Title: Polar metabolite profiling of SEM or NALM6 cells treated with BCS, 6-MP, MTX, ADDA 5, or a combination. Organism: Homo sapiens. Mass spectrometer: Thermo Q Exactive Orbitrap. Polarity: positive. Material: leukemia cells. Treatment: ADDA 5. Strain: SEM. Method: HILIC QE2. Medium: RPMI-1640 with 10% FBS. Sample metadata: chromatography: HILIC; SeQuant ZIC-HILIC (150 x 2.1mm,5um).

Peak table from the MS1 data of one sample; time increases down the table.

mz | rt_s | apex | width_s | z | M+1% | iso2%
96.056 | 70 | 6.7e5 | 20 | - | - | -
150.086 | 70 | 5.5e5 | 20 | - | - | -
99.068 | 70 | 5.0e5 | 12 | - | - | -
86.084 | 70 | 4.5e5 | 9 | - | - | -
149.071 | 70 | 1.8e5 | 80 | - | - | -
108.068 | 70 | 1.8e5 | 12 | - | - | -
86.072 | 70 | 1.8e5 | 21 | - | - | -
185.140 | 70 | 1.4e5 | 24 | - | - | -
94.052 | 70 | 1.3e5 | 15 | - | - | -
237.098 | 70 | 1.3e5 | 38 | - | - | -
76.039 | 73 | 1.2e6 | 9 | - | - | -
104.090 | 73 | 1.3e5 | 40 | - | - | -
124.093 | 75 | 1.4e6 | 15 | - | - | -
121.064 | 75 | 4.9e5 | 63 | - | - | -
126.074 | 75 | 1.8e5 | 18 | - | - | -
100.059 | 75 | 1.4e5 | 63 | - | - | -
193.072 | 76 | 1.7e5 | 50 | - | - | -
104.071 | 78 | 2.0e5 | 32 | - | - | -
123.100 | 78 | 1.4e5 | 20 | - | - | -
105.045 | 79 | 3.9e5 | 11 | - | - | -
245.114 | 79 | 2.2e5 | 30 | - | - | -
251.125 | 79 | 1.7e5 | 66 | - | - | -
211.082 | 79 | 1.7e5 | 33 | - | - | -
192.124 | 81 | 1.6e6 | 30 | 1 | 11 | -
190.109 | 81 | 1.6e6 | 69 | 1 | 8 | -
208.119 | 81 | 9.1e5 | 59 | - | - | -
164.093 | 81 | 7.4e5 | 77 | - | - | -
194.140 | 81 | 6.9e5 | 27 | - | - | -
231.135 | 81 | 6.0e5 | 8 | - | - | -
206.140 | 81 | 4.7e5 | 50 | - | - | -
193.108 | 81 | 4.6e5 | 20 | - | - | -
233.151 | 81 | 4.2e5 | 15 | - | - | -
73.076 | 81 | 4.2e5 | 8 | - | - | -
217.119 | 81 | 4.1e5 | 42 | - | - | -
229.119 | 81 | 3.9e5 | 9 | - | - | -
185.103 | 81 | 3.8e5 | 42 | - | - | -
222.135 | 81 | 3.6e5 | 37 | - | - | -
249.145 | 81 | 3.5e5 | 6 | - | - | -
155.129 | 81 | 3.3e5 | 31 | - | - | -
210.135 | 81 | 3.1e5 | 41 | - | - | -
86.060 | 81 | 2.8e5 | 36 | - | - | -
270.146 | 81 | 2.7e5 | 6 | - | - | -
272.161 | 81 | 2.7e5 | 8 | - | - | -
141.113 | 81 | 2.5e5 | 54 | - | - | -
245.151 | 81 | 2.5e5 | 21 | - | - | -
258.146 | 81 | 2.4e5 | 6 | - | - | -
184.108 | 81 | 2.4e5 | 34 | - | - | -
212.114 | 81 | 2.4e5 | 20 | - | - | -
234.135 | 81 | 2.1e5 | 31 | - | - | -
263.125 | 81 | 1.9e5 | 35 | - | - | -
160.072 | 81 | 1.8e5 | 17 | - | - | -
263.161 | 81 | 1.7e5 | 24 | - | - | -
200.103 | 81 | 1.7e5 | 21 | - | - | -
162.103 | 81 | 1.6e5 | 33 | - | - | -
163.061 | 81 | 1.6e5 | 45 | - | - | -
159.067 | 81 | 1.6e5 | 72 | - | - | -
286.140 | 81 | 1.6e5 | 11 | - | - | -
249.109 | 81 | 1.6e5 | 45 | - | - | -
254.124 | 81 | 1.6e5 | 33 | - | - | -
162.085 | 81 | 1.5e5 | 41 | - | - | -
208.083 | 81 | 1.5e5 | 42 | - | - | -
132.077 | 81 | 1.4e5 | 30 | - | - | -
275.125 | 81 | 1.4e5 | 29 | - | - | -
274.141 | 81 | 1.4e5 | 32 | - | - | -
164.118 | 81 | 1.3e5 | 45 | - | - | -
93.021 | 81 | 1.3e5 | 24 | - | - | -
247.166 | 81 | 1.3e5 | 18 | - | - | -
119.081 | 82 | 1.6e6 | 8 | - | - | -
74.060 | 82 | 1.0e6 | 11 | - | - | -
120.044 | 82 | 5.7e5 | 283 | - | - | -
164.101 | 82 | 3.4e5 | 84 | - | - | -
86.073 | 82 | 2.6e5 | 23 | - | - | -
179.112 | 82 | 2.3e5 | 103 | - | - | -
154.080 | 82 | 2.1e5 | 27 | - | - | -
161.096 | 82 | 2.0e5 | 11 | - | - | -
146.092 | 82 | 1.9e5 | 35 | - | - | -
72.044 | 82 | 1.6e5 | 23 | - | - | -
234.077 | 82 | 1.6e5 | 54 | - | - | -
237.164 | 82 | 1.5e5 | 80 | - | - | -
95.024 | 82 | 1.4e5 | 23 | - | - | -
76.039 | 84 | 1.7e6 | 8 | - | - | -
115.050 | 84 | 1.7e6 | 9 | - | - | -
99.079 | 84 | 1.6e6 | 8 | - | - | -
100.087 | 84 | 9.6e5 | 9 | - | - | -
420.331 | 84 | 5.1e5 | 12 | - | - | -
99.068 | 84 | 4.8e5 | 9 | - | - | -
154.990 | 84 | 4.6e5 | 14 | - | - | -
123.041 | 84 | 1.5e5 | 30 | - | - | -
239.149 | 84 | 1.5e5 | 33 | - | - | -
125.093 | 85 | 3.1e5 | 9 | - | - | -
252.109 | 85 | 1.8e5 | 33 | - | - | -
239.113 | 85 | 1.5e5 | 20 | - | - | -
125.107 | 85 | 1.4e5 | 47 | - | - | -
125.035 | 85 | 1.3e5 | 26 | - | - | -
145.097 | 87 | 1.9e5 | 54 | - | - | -
176.093 | 88 | 8.1e5 | 71 | - | - | -
180.088 | 88 | 3.5e5 | 18 | - | - | -
154.061 | 88 | 3.4e5 | 23 | - | - | -
181.072 | 88 | 2.6e5 | 50 | - | - | -
205.120 | 88 | 2.6e5 | 34 | - | - | -
166.117 | 88 | 2.5e5 | 15 | - | - | -
174.090 | 88 | 2.5e5 | 45 | - | - | -
204.088 | 88 | 2.4e5 | 9 | - | - | -
121.076 | 88 | 2.0e5 | 18 | - | - | -
147.079 | 88 | 1.9e5 | 19 | - | - | -
207.088 | 88 | 1.7e5 | 33 | - | - | -
127.061 | 88 | 1.5e5 | 74 | - | - | -
146.071 | 88 | 1.5e5 | 22 | - | - | -
277.140 | 88 | 1.4e5 | 27 | - | - | -
215.104 | 88 | 1.4e5 | 71 | - | - | -
181.991 | 88 | 1.3e5 | 18 | - | - | -
143.082 | 90 | 2.7e5 | 48 | - | - | -
213.098 | 90 | 2.7e5 | 51 | - | - | -
172.108 | 90 | 2.1e5 | 34 | - | - | -
221.103 | 90 | 1.8e5 | 47 | - | - | -
199.083 | 90 | 1.8e5 | 45 | - | - | -
248.114 | 90 | 1.6e5 | 21 | - | - | -
237.109 | 90 | 1.6e5 | 15 | - | - | -
166.061 | 90 | 1.6e5 | 53 | - | - | -
157.072 | 90 | 1.5e5 | 33 | - | - | -
151.087 | 90 | 1.4e5 | 47 | - | - | -
140.045 | 90 | 1.4e5 | 27 | - | - | -
278.124 | 90 | 1.4e5 | 12 | - | - | -
159.076 | 90 | 1.3e5 | 24 | - | - | -
178.072 | 90 | 1.3e5 | 29 | - | - | -
227.114 | 94 | 1.7e5 | 25 | - | - | -
97.063 | 96 | 7.6e5 | 25 | - | - | -
124.102 | 96 | 2.2e5 | 12 | - | - | -
70.065 | 96 | 2.0e5 | 21 | - | - | -
226.130 | 96 | 1.8e5 | 66 | - | - | -
180.113 | 96 | 1.4e5 | 30 | - | - | -
277.199 | 96 | 1.3e5 | 10 | - | - | -
178.123 | 97 | 1.1e6 | 21 | 1 | 9 | -
168.077 | 97 | 3.3e5 | 48 | - | - | -
182.092 | 97 | 2.9e5 | 47 | - | - | -
211.119 | 97 | 2.5e5 | 10 | - | - | -
178.098 | 97 | 2.0e5 | 36 | - | - | -
182.190 | 97 | 2.0e5 | 30 | - | - | -
151.061 | 97 | 1.9e5 | 76 | - | - | -
135.055 | 97 | 1.8e5 | 77 | - | - | -
223.119 | 97 | 1.8e5 | 27 | - | - | -
362.156 | 97 | 1.3e5 | 9 | - | - | -
120.066 | 99 | 6.4e5 | 7 | - | - | -
244.190 | 99 | 3.4e5 | 25 | - | - | -
87.055 | 100 | 1.5e6 | 18 | - | - | -
115.087 | 100 | 1.2e6 | 18 | - | - | -
99.092 | 100 | 9.7e5 | 10 | - | - | -
95.060 | 100 | 8.2e5 | 22 | - | - | -
204.124 | 100 | 8.1e5 | 50 | - | - | -
167.129 | 100 | 7.7e5 | 31 | - | - | -
130.098 | 100 | 7.0e5 | 33 | - | - | -
138.086 | 100 | 3.7e5 | 62 | - | - | -
152.101 | 100 | 3.0e5 | 54 | - | - | -
171.124 | 100 | 2.8e5 | 6 | - | - | -
139.070 | 100 | 1.6e5 | 26 | - | - | -
227.183 | 100 | 1.4e5 | 10 | - | - | -
98.097 | 100 | 1.3e5 | 56 | - | - | -
107.060 | 102 | 1.6e6 | 12 | - | - | -
100.087 | 102 | 1.4e6 | 9 | - | - | -
180.124 | 102 | 5.7e5 | 31 | - | - | -
98.075 | 102 | 4.3e5 | 22 | - | - | -
108.056 | 102 | 4.1e5 | 68 | - | - | -
86.073 | 102 | 3.0e5 | 10 | - | - | -
144.113 | 102 | 2.8e5 | 16 | - | - | -
169.145 | 102 | 2.6e5 | 31 | - | - | -
157.108 | 102 | 1.8e5 | 80 | - | - | -
139.106 | 102 | 1.6e5 | 16 | - | - | -
239.139 | 103 | 2.4e5 | 22 | - | - | -
838.556 | 105 | 1.2e6 | 7 | 1 | 71 | -
124.051 | 105 | 1.1e6 | 16 | - | - | -
812.543 | 105 | 1.1e6 | 7 | 1 | 41 | -
385.273 | 105 | 6.7e5 | 6 | - | - | -
886.553 | 105 | 4.6e5 | 6 | - | - | -
885.546 | 105 | 4.5e5 | 6 | - | - | -
884.542 | 105 | 4.2e5 | 7 | - | - | -
143.101 | 105 | 4.2e5 | 10 | - | - | -
909.544 | 105 | 2.9e5 | 7 | - | - | -
198.087 | 105 | 1.6e5 | 48 | - | - | -
240.109 | 105 | 1.5e5 | 18 | - | - | -
887.562 | 106 | 1.6e6 | 7 | 1 | 55 | 18
99.079 | 106 | 1.5e6 | 10 | - | - | -
82.053 | 106 | 1.5e6 | 25 | - | - | -
724.526 | 106 | 1.2e6 | 7 | - | - | -
750.540 | 106 | 1.1e6 | 7 | 1 | 46 | -
858.597 | 106 | 1.1e6 | 13 | 1 | 54 | -
744.552 | 106 | 1.1e6 | 13 | 1 | 49 | -
840.571 | 106 | 1.0e6 | 7 | 1 | 57 | -
836.541 | 106 | 9.3e5 | 7 | 1 | 50 | -
902.392 | 106 | 8.6e5 | 6 | 1 | 58 | -
788.543 | 106 | 8.2e5 | 7 | 1 | 50 | -
663.453 | 106 | 8.0e5 | 6 | 1 | 44 | -
814.558 | 106 | 7.6e5 | 7 | 1 | 31 | -
902.574 | 106 | 6.9e5 | 7 | 1 | 59 | -
885.365 | 106 | 6.8e5 | 6 | - | - | -
96.056 | 106 | 6.5e5 | 27 | - | - | -
605.549 | 106 | 6.4e5 | 7 | - | - | -
102.074 | 106 | 6.4e5 | 24 | - | - | -
674.285 | 106 | 6.0e5 | 6 | - | - | -
762.527 | 106 | 5.9e5 | 7 | 1 | 59 | -
75.055 | 106 | 5.7e5 | 10 | - | - | -
654.331 | 106 | 5.6e5 | 6 | - | - | -
778.572 | 106 | 5.6e5 | 6 | 1 | 45 | -
860.611 | 106 | 5.4e5 | 13 | - | - | -
918.371 | 106 | 4.8e5 | 6 | - | - | -
577.518 | 106 | 4.8e5 | 7 | - | - | -
339.288 | 106 | 4.3e5 | 10 | - | - | -
882.602 | 106 | 4.2e5 | 6 | - | - | -
90.055 | 106 | 4.1e5 | 25 | - | - | -
625.518 | 106 | 4.0e5 | 10 | - | - | -
89.842 | 106 | 3.9e5 | 7 | - | - | -
780.587 | 106 | 3.7e5 | 12 | - | - | -
680.478 | 106 | 3.6e5 | 9 | - | - | -
538.519 | 106 | 3.6e5 | 9 | - | - | -
603.534 | 106 | 3.3e5 | 7 | - | - | -
740.521 | 106 | 3.2e5 | 6 | 1 | 57 | -
901.343 | 106 | 3.0e5 | 6 | - | - | -
658.291 | 106 | 3.0e5 | 4 | - | - | -
80.049 | 106 | 2.9e5 | 15 | - | - | -
771.605 | 106 | 2.6e5 | 18 | - | - | -
520.509 | 106 | 2.5e5 | 9 | - | - | -
100.509 | 106 | 2.3e5 | 6 | - | - | -
748.524 | 106 | 2.2e5 | 9 | - | - | -
776.551 | 106 | 2.1e5 | 9 | - | - | -
88.021 | 106 | 2.0e5 | 22 | - | - | -
94.052 | 106 | 1.9e5 | 12 | - | - | -
336.325 | 106 | 1.8e5 | 19 | - | - | -
85.394 | 106 | 1.7e5 | 9 | - | - | -
821.622 | 106 | 1.6e5 | 10 | - | - | -
108.064 | 106 | 1.4e5 | 15 | - | - | -
766.535 | 108 | 1.5e6 | 12 | 1 | 53 | -
830.568 | 108 | 1.3e6 | 12 | - | - | -
856.582 | 108 | 1.2e6 | 13 | 1 | 49 | -
790.619 | 108 | 1.0e6 | 12 | - | - | -
854.567 | 108 | 1.0e6 | 12 | 1 | 62 | -
813.617 | 108 | 9.8e5 | 13 | - | - | -
796.581 | 108 | 6.4e5 | 13 | 1 | 58 | -
794.566 | 108 | 6.0e5 | 13 | 1 | 58 | -
90.066 | 108 | 4.5e5 | 6 | - | - | -
98.074 | 108 | 3.4e5 | 22 | - | - | -
84.284 | 108 | 2.2e5 | 7 | - | - | -
190.050 | 109 | 2.5e5 | 46 | - | - | -
98.068 | 111 | 3.5e5 | 45 | - | - | -
99.079 | 112 | 1.6e6 | 7 | - | - | -
744.589 | 112 | 1.1e6 | 12 | 1 | 41 | -
774.597 | 112 | 1.0e6 | 12 | 1 | 40 | -
814.629 | 112 | 8.9e5 | 12 | 1 | 52 | 23
831.571 | 112 | 8.9e5 | 10 | - | - | -
98.047 | 112 | 8.3e5 | 6 | - | - | -
772.619 | 112 | 6.9e5 | 12 | 1 | 44 | -
725.529 | 112 | 6.3e5 | 12 | 1 | 30 | -
99.068 | 112 | 5.8e5 | 37 | - | - | -
798.630 | 112 | 5.3e5 | 12 | - | - | -
96.068 | 112 | 5.2e5 | 46 | - | - | -
820.619 | 112 | 4.8e5 | 12 | - | - | -
90.066 | 112 | 4.3e5 | 6 | - | - | -
98.068 | 112 | 3.7e5 | 34 | - | - | -
781.591 | 112 | 2.7e5 | 10 | - | - | -
449.148 | 112 | 2.6e5 | 12 | - | - | -
742.536 | 112 | 2.6e5 | 10 | - | - | -
466.175 | 112 | 2.6e5 | 6 | - | - | -
864.643 | 112 | 2.4e5 | 9 | - | - | -
798.595 | 112 | 2.4e5 | 12 | - | - | -
811.666 | 112 | 1.7e5 | 7 | - | - | -
87.735 | 112 | 1.5e5 | 9 | - | - | -
433.330 | 112 | 1.3e5 | 31 | - | - | -
730.537 | 114 | 1.7e6 | 12 | 1 | 42 | -
780.551 | 114 | 1.3e6 | 12 | 1 | 54 | -
84.509 | 114 | 1.2e6 | 10 | - | - | -
766.571 | 114 | 1.0e6 | 12 | 1 | 41 | -
772.582 | 114 | 9.9e5 | 12 | 1 | 51 | -
704.522 | 114 | 9.7e5 | 7 | 1 | 47 | -
72.068 | 114 | 9.3e5 | 24 | - | - | -
756.551 | 114 | 9.1e5 | 12 | 1 | 45 | -
774.634 | 114 | 7.7e5 | 6 | 1 | 46 | -
718.536 | 114 | 6.9e5 | 13 | 1 | 49 | -
792.589 | 114 | 6.8e5 | 12 | - | - | -
813.681 | 114 | 6.6e5 | 12 | 1 | 60 | -
87.399 | 114 | 6.6e5 | 10 | - | - | -
634.518 | 114 | 6.2e5 | 10 | 1 | 40 | -
608.503 | 114 | 5.7e5 | 7 | - | - | -
84.620 | 114 | 5.4e5 | 10 | - | - | -
716.557 | 114 | 5.4e5 | 10 | 1 | 35 | -
862.625 | 114 | 5.3e5 | 12 | 1 | 56 | -
81.394 | 114 | 5.2e5 | 9 | - | - | -
701.555 | 114 | 5.1e5 | 7 | - | - | -
406.999 | 114 | 5.0e5 | 9 | - | - | -
399.250 | 114 | 4.5e5 | 7 | - | - | -
89.842 | 114 | 4.1e5 | 7 | - | - | -
700.570 | 114 | 4.1e5 | 12 | - | - | -
567.251 | 114 | 4.0e5 | 9 | - | - | -
384.771 | 114 | 3.9e5 | 13 | - | - | -
754.535 | 114 | 3.8e5 | 15 | - | - | -
720.550 | 114 | 3.6e5 | 9 | - | - | -
84.285 | 114 | 3.6e5 | 6 | - | - | -
86.951 | 114 | 3.5e5 | 9 | - | - | -
446.992 | 114 | 3.5e5 | 6 | - | - | -
421.317 | 114 | 3.1e5 | 15 | - | - | -
692.557 | 114 | 3.1e5 | 13 | - | - | -
342.190 | 114 | 3.0e5 | 7 | - | - | -
125.000 | 114 | 3.0e5 | 9 | - | - | -
279.158 | 114 | 3.0e5 | 44 | - | - | -
87.623 | 114 | 2.9e5 | 7 | - | - | -
150.027 | 114 | 2.9e5 | 35 | - | - | -
87.511 | 114 | 2.9e5 | 9 | - | - | -
221.117 | 114 | 2.8e5 | 15 | - | - | -
209.117 | 114 | 2.7e5 | 13 | - | - | -
678.504 | 114 | 2.5e5 | 12 | - | - | -
822.598 | 114 | 2.3e5 | 10 | 1 | 63 | -
293.174 | 114 | 2.3e5 | 15 | - | - | -
606.488 | 114 | 2.3e5 | 9 | - | - | -
731.604 | 114 | 2.1e5 | 35 | - | - | -
81.505 | 114 | 2.0e5 | 15 | - | - | -
804.551 | 114 | 2.0e5 | 24 | - | - | -
690.540 | 114 | 2.0e5 | 12 | - | - | -
84.619 | 114 | 2.0e5 | 10 | - | - | -
801.616 | 114 | 1.7e5 | 12 | - | - | -
87.063 | 114 | 1.6e5 | 9 | - | - | -
97.040 | 114 | 1.5e5 | 13 | - | - | -
239.127 | 115 | 1.2e6 | 16 | - | - | -
329.004 | 115 | 5.1e5 | 15 | - | - | -
327.007 | 115 | 4.4e5 | 16 | - | - | -
237.112 | 115 | 2.5e5 | 10 | - | - | -
460.327 | 115 | 2.5e5 | 13 | - | - | -
453.368 | 115 | 2.2e5 | 12 | - | - | -
193.122 | 115 | 1.7e5 | 7 | - | - | -
315.122 | 117 | 8.2e5 | 15 | - | - | -
369.351 | 117 | 5.9e5 | 21 | 1 | 32 | -
332.148 | 117 | 5.9e5 | 13 | - | - | -
295.190 | 117 | 3.1e5 | 9 | - | - | -
277.179 | 117 | 1.8e5 | 7 | - | - | -
153.066 | 117 | 1.6e5 | 87 | - | - | -
113.107 | 118 | 5.2e5 | 10 | - | - | -
152.118 | 118 | 4.4e5 | 49 | - | - | -
105.033 | 118 | 2.6e5 | 13 | - | - | -
200.093 | 118 | 2.2e5 | 34 | - | - | -
203.112 | 118 | 2.0e5 | 6 | - | - | -
126.086 | 118 | 1.8e5 | 19 | - | - | -
104.071 | 118 | 1.8e5 | 12 | - | - | -
150.063 | 120 | 3.1e5 | 24 | - | - | -
124.101 | 120 | 2.2e5 | 24 | - | - | -
126.087 | 120 | 1.8e5 | 10 | - | - | -
101.060 | 121 | 2.4e5 | 10 | - | - | -
277.200 | 121 | 1.9e5 | 9 | - | - | -
167.107 | 121 | 1.7e5 | 9 | - | - | -
124.051 | 123 | 1.4e6 | 9 | - | - | -
163.075 | 123 | 7.6e5 | 18 | - | - | -
675.541 | 123 | 2.8e5 | 32 | - | - | -
105.045 | 123 | 2.4e5 | 15 | - | - | -
124.095 | 124 | 2.9e5 | 25 | - | - | -
228.196 | 126 | 1.5e6 | 25 | - | - | -
496.339 | 126 | 1.4e6 | 16 | 1 | 20 | -
114.037 | 126 | 1.1e6 | 6 | - | - | -
522.355 | 126 | 8.8e5 | 9 | - | - | -
102.066 | 126 | 8.6e5 | 12 | - | - | -
251.185 | 126 | 8.4e5 | 9 | - | - | -
280.136 | 126 | 8.0e5 | 6 | - | - | -
146.096 | 126 | 7.3e5 | 7 | - | - | -
183.124 | 126 | 7.3e5 | 25 | - | - | -
92.567 | 126 | 6.5e5 | 9 | - | - | -
119.086 | 126 | 6.4e5 | 133 | - | - | -
118.065 | 126 | 6.3e5 | 37 | - | - | -
188.093 | 126 | 6.0e5 | 25 | - | - | -
357.087 | 126 | 5.8e5 | 7 | - | - | -
266.075 | 126 | 5.2e5 | 9 | - | - | -
380.163 | 126 | 5.1e5 | 6 | - | - | -
309.226 | 126 | 4.8e5 | 12 | - | - | -
225.196 | 126 | 4.7e5 | 16 | - | - | -
168.096 | 126 | 4.7e5 | 10 | - | - | -
86.060 | 126 | 4.7e5 | 47 | - | - | -
254.211 | 126 | 4.6e5 | 9 | - | - | -
135.117 | 126 | 4.6e5 | 22 | - | - | -
193.159 | 126 | 3.9e5 | 21 | - | - | -
384.252 | 126 | 3.6e5 | 21 | - | - | -
295.211 | 126 | 3.6e5 | 7 | - | - | -
532.327 | 126 | 3.6e5 | 15 | - | - | -
209.154 | 126 | 3.4e5 | 28 | - | - | -
91.054 | 126 | 3.4e5 | 15 | - | - | -
356.014 | 126 | 3.4e5 | 7 | - | - | -
544.340 | 126 | 3.4e5 | 16 | - | - | -
192.138 | 126 | 3.3e5 | 15 | - | - | -
378.986 | 126 | 3.3e5 | 9 | - | - | -
124.096 | 126 | 3.2e5 | 12 | - | - | -
214.180 | 126 | 3.0e5 | 12 | - | - | -
243.183 | 126 | 3.0e5 | 12 | - | - | -
172.108 | 126 | 2.8e5 | 19 | - | - | -
175.148 | 126 | 2.6e5 | 18 | - | - | -
71.060 | 126 | 2.5e5 | 16 | - | - | -
135.080 | 126 | 2.4e5 | 50 | - | - | -
242.175 | 126 | 2.3e5 | 25 | - | - | -
154.117 | 126 | 2.3e5 | 54 | - | - | -
147.067 | 126 | 2.0e5 | 12 | - | - | -
209.060 | 126 | 2.0e5 | 7 | - | - | -
211.169 | 126 | 1.9e5 | 19 | - | - | -
163.133 | 127 | 3.4e5 | 18 | - | - | -
216.196 | 129 | 3.6e5 | 18 | - | - | -
155.093 | 130 | 1.3e6 | 25 | - | - | -
197.103 | 130 | 1.2e6 | 108 | - | - | -
99.092 | 130 | 9.4e5 | 19 | - | - | -
183.088 | 130 | 8.8e5 | 19 | - | - | -
127.086 | 130 | 8.6e5 | 12 | - | - | -
